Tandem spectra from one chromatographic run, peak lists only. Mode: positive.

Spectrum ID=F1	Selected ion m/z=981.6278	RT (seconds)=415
m/z  intensité
86.0981  7
104.1068  14
105.1110  7
194.0516  8
431.1600  8
485.2611  11
486.2594  13
504.3375  7
522.3571  7
544.3354  100
544.4161  7
545.3404  23
546.3441  7
594.3513  7
//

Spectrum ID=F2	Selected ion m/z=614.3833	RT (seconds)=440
m/z  intensité
138.0587  18
201.0281  6
205.0873  6
264.2711  11
301.1346  13
327.1762  5
335.0690  6
337.1052  100
338.1067  14
415.2896  5
434.1418  6
520.2735  7
520.5082  13
612.5417  6
//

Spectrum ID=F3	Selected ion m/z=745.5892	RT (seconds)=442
m/z  intensité
84.0446  9
86.1018  9
124.9996  10
167.0086  9
184.0726  100
265.2527  11
277.9997  9
364.2648  9
467.2302  9
482.3468  10
483.2029  9
603.5337  12
605.5428  16
606.5509  10
//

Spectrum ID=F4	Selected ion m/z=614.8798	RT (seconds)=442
m/z  intensité
138.0536  15
168.0628  18
187.0790  11
204.0875  18
264.2726  10
272.0460  10
334.2650  12
337.1029  100
338.1019  18
354.9501  10
366.1501  15
497.3759  13
521.5042  11
552.2871  14
//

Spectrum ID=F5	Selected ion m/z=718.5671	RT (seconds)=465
m/z  intensité
82.0322  14
85.0904  10
99.0385  12
124.9995  10
134.0867  10
168.0690  13
184.0195  11
184.0730  100
264.2730  10
352.2401  11
497.3280  11
498.9252  13
506.7751  10
535.3326  11
//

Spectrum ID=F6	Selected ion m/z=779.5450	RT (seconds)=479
m/z  intensité
97.0993  10
98.9849  4
125.0014  5
138.0562  4
184.0712  13
339.2932  7
387.2945  5
401.2645  100
402.2673  35
403.2700  7
439.2215  5
542.4785  6
666.4800  5
725.5493  5
//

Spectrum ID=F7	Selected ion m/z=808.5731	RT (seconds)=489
m/z  intensité
146.9813  18
162.0496  13
184.0718  100
204.0915  12
207.9993  23
311.0239  12
396.9471  12
399.1245  11
592.2434  12
623.5634  12
625.5118  14
626.5187  15
666.4790  17
726.5615  17
//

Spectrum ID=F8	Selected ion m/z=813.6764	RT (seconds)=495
m/z  intensité
46.0406  10
167.0420  9
184.0720  100
185.0787  9
207.9946  23
627.5380  10
628.5256  12
629.5445  21
725.5504  15
726.5586  11
809.5763  13
810.6190  12
811.6000  15
813.6675  10
//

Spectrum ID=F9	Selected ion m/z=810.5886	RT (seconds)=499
m/z  intensité
86.0963  9
146.9842  14
184.0735  100
185.0765  8
207.9986  41
213.1183  8
428.1975  8
626.5213  8
629.5436  11
666.4797  19
667.4704  9
698.4653  8
725.5539  8
750.5147  8
//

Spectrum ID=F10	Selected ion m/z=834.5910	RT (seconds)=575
m/z  intensité
146.9825  39
184.0727  70
224.2400  17
236.2357  86
264.2644  34
265.2673  15
462.4788  15
474.4690  65
475.4652  14
476.4816  16
492.4757  100
493.4794  56
816.5848  22
832.5954  20
//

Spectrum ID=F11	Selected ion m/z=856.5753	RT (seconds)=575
m/z  intensité
98.9889  16
119.9724  16
184.0718  89
210.0042  18
283.0090  14
305.9779  33
700.4574  15
794.5978  18
801.5444  20
853.5498  15
853.6763  15
854.5309  14
854.6556  15
856.5775  100
//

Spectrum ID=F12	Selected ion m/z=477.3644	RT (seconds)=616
m/z  intensité
90.9750  33
102.1065  39
135.0090  34
162.9974  49
174.9703  39
183.1037  39
184.8927  58
192.1156  35
228.2327  81
256.1062  38
256.2618  100
257.2623  33
271.3157  43
430.2901  36
//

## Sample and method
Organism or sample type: Homo sapiens
MS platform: maXis
Run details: material: sputum; method: C18 reversed-phase, positive ESI, maXis qTOF
Dataset: Cross Sectional CF Sputum Samples
